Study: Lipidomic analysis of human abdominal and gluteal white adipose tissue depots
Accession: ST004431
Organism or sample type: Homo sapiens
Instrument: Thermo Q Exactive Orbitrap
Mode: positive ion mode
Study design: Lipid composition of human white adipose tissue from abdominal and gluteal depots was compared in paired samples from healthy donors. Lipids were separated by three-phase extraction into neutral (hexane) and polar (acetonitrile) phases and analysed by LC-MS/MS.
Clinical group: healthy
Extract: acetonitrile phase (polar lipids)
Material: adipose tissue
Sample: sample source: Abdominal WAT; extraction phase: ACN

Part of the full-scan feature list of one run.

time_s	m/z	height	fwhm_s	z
606	522.598	2.9e5	27	1
606	1052.501	2.0e5	14	-
606	941.703	1.7e5	81	-
606	906.498	1.6e5	14	-
606	858.522	1.5e5	11	-
606	460.364	1.3e5	103	-
606	936.749	1.3e5	68	-
606	1001.507	1.3e5	11	-
606	342.374	9.1e4	447	-
606	289.274	8.1e4	22	-
606	269.248	7.5e4	43	-
609	998.288	4.8e5	11	1
609	776.544	2.5e5	22	1
609	739.575	1.4e5	11	-
609	756.591	9.9e4	16	-
609	518.433	8.3e4	25	-
609	659.983	7.6e4	14	-
612	375.322	9.1e4	33	-
612	422.327	8.9e4	33	-
612	425.366	6.7e4	38	-
614	519.439	2.0e5	38	-
614	556.861	1.2e5	52	-
614	736.532	1.2e5	11	-
614	408.230	1.1e5	30	-
614	497.457	1.0e5	14	-
614	394.302	1.0e5	30	-
614	372.136	8.9e4	30	-
614	424.897	8.6e4	24	-
617	730.575	2.7e5	14	1
617	270.978	1.0e5	43	-
617	259.133	8.8e4	258	-
617	330.264	7.9e4	54	-
617	328.248	7.8e4	38	-
617	257.100	7.5e4	49	-
620	764.520	2.6e5	11	-
620	760.488	2.5e5	14	-
620	779.579	1.1e5	16	-
620	629.555	9.6e4	54	-
620	955.685	9.0e4	32	-
620	251.000	8.9e4	16	-
620	513.419	7.7e4	25	-
623	860.571	4.4e5	11	1
623	776.098	4.1e5	11	-
623	531.487	2.5e5	14	-
623	791.080	2.2e5	14	-
623	823.548	1.2e5	11	-
623	351.099	1.2e5	46	-
623	644.496	1.1e5	14	-
623	302.145	1.0e5	27	-
623	935.739	7.1e4	22	-
625	856.543	4.3e5	14	1
625	911.571	3.8e5	14	1
625	751.602	2.7e5	14	-
625	764.604	1.8e5	11	-
625	782.080	1.7e5	11	-
625	895.547	1.2e5	14	-
625	834.556	1.1e5	11	-
625	859.563	9.2e4	24	-
625	702.866	7.8e4	24	-
628	429.373	3.7e5	14	-
628	862.557	1.6e5	13	-
628	531.442	1.2e5	33	-
628	309.206	1.1e5	426	-
628	439.151	8.3e4	27	-
628	781.981	7.9e4	24	-
628	488.359	6.6e4	19	-
631	473.399	4.7e5	16	1
631	712.527	3.0e5	30	1
631	818.568	2.0e5	16	-
631	822.601	1.9e5	35	-
631	939.691	1.7e5	89	-
631	324.217	1.2e5	30	-
631	682.600	1.2e5	27	-
631	272.945	8.6e4	30	-
631	300.217	7.7e4	27	-
631	356.910	7.2e4	16	-
633	739.574	1.7e5	16	-
633	511.356	1.4e5	11	-
633	352.246	1.3e5	57	-
633	634.877	1.2e5	30	-
633	624.849	9.8e4	35	-
633	838.557	8.8e4	16	-
633	290.867	8.3e4	30	-
633	261.112	8.2e4	27	-
633	270.279	6.5e4	30	-
636	546.487	2.0e5	11	-
636	642.532	1.1e5	30	-
636	436.871	1.1e5	59	-
639	798.599	4.9e5	49	-
639	820.622	3.4e5	19	1
639	937.675	1.4e5	79	-
639	294.241	9.7e4	35	-
641	561.450	2.9e5	19	-
641	858.560	2.2e5	14	-
641	900.533	1.6e5	16	-
641	376.307	1.3e5	594	-
641	461.329	1.1e5	391	-
644	600.521	4.3e5	30	1
644	593.419	4.2e5	16	1
644	794.510	4.2e5	16	1
644	685.375	2.2e5	16	-
644	762.544	2.1e5	11	-
644	768.663	1.8e5	16	-
644	897.678	1.1e5	52	-
644	528.500	1.1e5	35	-
644	637.970	9.8e4	27	-
644	521.658	8.4e4	35	-
644	474.380	8.4e4	30	-
644	277.217	7.9e4	27	-
647	668.620	4.7e5	19	1
647	745.494	4.7e5	11	-
647	856.505	4.6e5	13	1
647	780.527	4.5e5	11	-
647	836.481	3.9e5	11	1
647	605.551	3.7e5	13	-
647	753.424	3.5e5	11	-
647	1045.654	2.4e5	11	-
647	1040.696	2.0e5	11	-
647	383.316	2.0e5	16	-
647	583.512	1.3e5	22	-
647	571.461	1.2e5	108	-
647	919.743	1.1e5	30	-
647	511.473	1.1e5	32	-
647	890.710	1.0e5	62	-
647	944.758	9.7e4	30	-
650	663.409	3.5e5	16	-
650	924.494	2.6e5	13	-
650	1075.712	2.5e5	13	1
650	895.663	1.3e5	27	-
650	674.412	1.3e5	84	-
650	252.189	1.1e5	335	-
650	404.301	9.5e4	38	-
652	856.584	2.3e5	19	-
652	371.327	1.0e5	22	-
652	377.327	8.8e4	43	-
652	263.237	8.6e4	19	-
655	547.473	2.2e5	13	-
655	947.695	1.0e5	14	-
655	624.848	1.0e5	11	-
655	400.182	9.6e4	334	-
655	425.366	7.9e4	16	-
658	533.455	2.4e5	19	-
658	608.526	2.2e5	13	-
658	582.511	1.9e5	16	-
658	634.877	1.4e5	14	-
658	385.179	9.8e4	16	-
658	324.217	9.2e4	16	-
658	336.129	8.7e4	11	-
658	442.302	8.1e4	11	-
658	422.327	7.6e4	14	-
660	770.509	4.4e5	14	1
660	587.465	3.6e5	14	-
660	613.481	2.1e5	11	-
660	814.573	1.8e5	22	1
660	916.726	1.7e5	35	1
660	537.356	1.3e5	33	-
660	429.373	1.0e5	14	-
660	522.598	8.6e4	16	-
660	261.112	7.5e4	16	-
663	812.480	3.7e5	11	1
663	834.559	2.2e5	11	-
663	880.467	2.0e5	11	-
663	921.680	1.8e5	57	1
663	839.630	9.9e4	22	-
663	460.364	8.0e4	19	-
666	799.605	2.4e5	49	-
666	521.993	9.4e4	13	-
666	927.726	8.2e4	35	-
668	760.473	4.8e5	13	-
668	786.525	3.1e5	11	-
668	1072.311	2.7e5	11	-
668	598.505	1.6e5	19	-
668	603.460	1.2e5	22	-
668	255.232	9.9e4	68	-
668	257.100	9.4e4	70	-
668	459.303	9.4e4	24	-
668	956.764	9.1e4	32	-
671	986.529	3.2e5	16	1
671	634.542	3.0e5	19	-
671	880.537	2.6e5	16	-
671	902.519	2.2e5	16	-
671	783.634	2.0e5	11	-
671	908.515	1.8e5	13	-
671	816.561	1.8e5	11	2
671	968.557	1.7e5	14	-
671	783.640	1.6e5	27	-
671	782.060	1.6e5	13	-
671	935.530	1.6e5	24	-
671	802.573	1.4e5	35	-
671	364.343	1.1e5	685	-
671	731.544	9.3e4	22	-
671	429.262	7.5e4	19	-
674	848.558	4.7e5	14	1
674	704.558	3.9e5	11	1
674	858.600	2.7e5	16	1
674	734.640	2.6e5	11	-
674	639.497	2.1e5	22	-
674	760.454	2.0e5	13	-
674	1054.519	1.8e5	16	1
674	920.752	1.2e5	86	1
674	353.269	9.8e4	27	-
677	753.561	2.8e5	19	-
677	810.664	2.7e5	11	-
677	925.711	2.5e5	54	1
677	892.530	1.7e5	16	-
677	774.539	1.5e5	16	-
677	388.342	9.0e4	24	-
677	411.173	8.2e4	11	-
679	546.456	2.4e5	14	-
679	809.652	2.1e5	30	-
679	759.608	1.2e5	11	-
679	253.180	8.5e4	69	-
679	408.231	7.9e4	33	-
682	586.504	1.4e5	35	-
685	766.537	4.4e5	14	-
687	782.603	3.3e5	16	1
687	736.528	1.5e5	11	-
687	613.481	1.5e5	11	-
687	615.488	9.0e4	19	-
687	469.393	8.6e4	48	-
687	333.300	8.5e4	21	-
690	866.540	4.2e5	13	-
690	762.503	3.7e5	13	-
690	779.606	3.5e5	11	-
690	820.582	2.2e5	16	2
690	706.573	1.9e5	19	-
690	688.527	1.6e5	16	1
690	550.630	1.6e5	27	-
690	906.553	1.4e5	11	-
690	527.405	9.6e4	88	-
690	571.932	8.4e4	21	-
693	786.504	4.3e5	16	-
693	880.508	2.5e5	11	-
693	365.278	2.2e5	56	-
693	1012.543	1.8e5	19	1
693	786.721	1.7e5	16	-
693	928.534	1.4e5	13	-
693	537.358	1.1e5	107	-
693	429.374	1.0e5	35	-
693	934.526	9.3e4	16	-
693	474.380	9.1e4	771	-
693	601.524	8.2e4	16	-
695	937.751	1.6e5	11	-
695	681.996	8.6e4	29	-
695	259.191	7.5e4	29	-
698	658.542	3.3e5	13	-
698	663.497	3.3e5	11	-
698	686.559	1.6e5	24	-
698	659.483	1.0e5	115	-
698	414.184	8.9e4	440	-
698	341.233	7.1e4	24	-
703	774.546	2.8e5	16	1
703	591.461	1.6e5	11	-
703	324.218	1.2e5	737	-
703	294.241	1.1e5	126	-
703	312.254	7.5e4	48	-
703	337.235	7.3e4	19	-
706	949.711	9.2e4	35	-
706	277.217	6.4e4	21	-
709	856.508	2.4e5	11	-
709	736.527	1.8e5	11	-
709	820.525	1.7e5	11	-
709	924.495	1.0e5	11	-
709	700.575	9.3e4	40	-
709	372.067	6.9e4	430	-
709	502.411	6.8e4	19	-
709	946.774	6.7e4	19	-
709	371.327	6.2e4	16	-
709	385.873	6.2e4	21	-
711	844.607	2.6e5	16	1
711	923.696	2.5e5	72	1
711	918.740	1.9e5	62	1
711	772.543	1.7e5	40	-
711	274.275	1.0e5	358	-
711	640.394	7.9e4	124	-
711	505.391	7.9e4	70	-
714	816.592	4.0e5	16	1
714	820.623	3.2e5	32	1
714	575.492	3.1e5	13	-
714	834.560	2.4e5	16	1
714	568.579	1.5e5	11	-
714	797.656	1.2e5	29	-
714	823.640	1.0e5	32	-
714	628.500	8.5e4	19	-
714	651.867	8.1e4	24	-
714	306.852	7.7e4	27	-
714	261.093	7.0e4	32	-
714	687.446	6.9e4	24	-
714	265.217	6.7e4	27	-
714	452.235	6.3e4	19	-
714	391.108	5.9e4	19	-
717	902.550	1.0e5	11	-
717	446.889	7.1e4	29	-
719	824.617	2.4e5	16	1
719	573.850	9.8e4	27	-
719	851.793	7.2e4	21	-
719	490.870	7.0e4	24	-
722	733.623	4.4e5	16	1
722	300.896	2.3e5	521	-
722	670.564	1.6e5	40	-
722	256.962	7.9e4	27	-
722	478.845	7.8e4	16	-
722	651.334	6.8e4	21	-
727	818.593	4.8e5	19	1
727	1146.329	2.4e5	11	1
727	675.519	1.9e5	29	-
727	840.573	1.1e5	13	-
727	464.375	1.1e5	231	-
727	660.558	9.3e4	13	-
730	665.513	1.2e5	11	-
733	864.511	4.9e5	13	1
733	744.172	3.0e5	13	1
733	584.526	2.9e5	16	-
733	814.496	2.0e5	13	-
733	800.560	2.0e5	11	-
733	696.652	1.6e5	16	-
733	352.247	1.3e5	438	-
733	682.365	1.1e5	135	-
733	822.541	9.1e4	11	-
733	553.392	8.7e4	75	-
733	565.388	7.0e4	13	-
733	270.215	6.3e4	92	-
733	782.487	5.6e4	21	-
735	437.347	3.2e5	299	-
735	932.499	2.8e5	11	-
735	822.637	1.7e5	43	-
735	881.502	1.5e5	11	-
735	696.580	8.4e4	24	-
735	531.409	7.3e4	86	-
735	615.958	7.2e4	27	-
741	676.526	1.3e5	21	-
743	641.513	5.0e5	14	1
743	408.231	9.9e4	250	-
743	684.579	9.3e4	64	-
743	424.898	8.9e4	334	-
743	390.322	5.7e4	14	-
746	732.591	1.6e5	22	-
746	306.852	7.5e4	165	-
749	796.586	3.0e5	14	1
749	626.537	2.6e5	35	1
749	631.493	2.6e5	24	1
749	816.642	1.8e5	51	-
749	689.534	1.3e5	59	-
749	521.659	8.9e4	232	3
751	605.477	5.0e5	27	1
751	600.521	4.8e5	30	1
751	840.511	4.2e5	14	1
751	908.499	2.2e5	14	-
751	787.658	2.2e5	16	-
751	621.451	1.3e5	19	-
751	976.487	1.3e5	11	-
751	941.709	1.1e5	32	-
751	629.556	9.2e4	78	-
751	359.205	8.1e4	35	-
751	457.274	7.6e4	75	-
751	314.278	6.9e4	11	-
754	939.764	4.8e5	11	1
754	833.652	4.6e5	24	1
754	774.630	2.4e5	22	-
754	934.810	1.9e5	11	-
754	372.137	1.0e5	443	-
754	404.302	6.4e4	35	-
757	257.100	6.5e4	43	-
757	876.733	6.5e4	11	-
760	968.711	2.5e5	16	1
760	913.748	2.3e5	11	-
760	881.686	8.1e4	16	-
760	483.342	7.2e4	92	-
762	946.575	1.9e5	19	1
762	826.574	1.5e5	16	-
762	868.557	1.3e5	19	-
762	895.578	1.3e5	19	-
762	772.587	1.1e5	38	-
762	1014.563	1.0e5	13	-
762	572.848	6.4e4	27	-
765	788.542	3.1e5	21	1
765	778.576	2.6e5	13	-
765	788.678	1.9e5	21	-
765	551.552	1.3e5	11	-
765	788.715	1.3e5	13	-
768	690.539	7.3e4	32	-
768	261.093	6.8e4	73	-
770	776.558	3.3e5	13	1
770	798.540	1.8e5	13	-
770	781.983	7.2e4	76	-
770	837.621	7.0e4	43	-
770	647.384	6.4e4	21	-
770	337.236	6.3e4	24	-
770	453.399	6.2e4	32	-
770	549.919	5.5e4	24	-
773	922.293	4.8e5	11	1
773	417.302	9.3e4	358	-
773	738.625	7.2e4	13	-
773	799.640	7.0e4	21	-
776	657.509	1.6e5	16	-
776	944.708	1.5e5	24	-
776	385.211	1.3e5	400	-
776	652.553	1.3e5	16	-
776	631.577	1.2e5	11	-
776	566.553	1.1e5	11	-
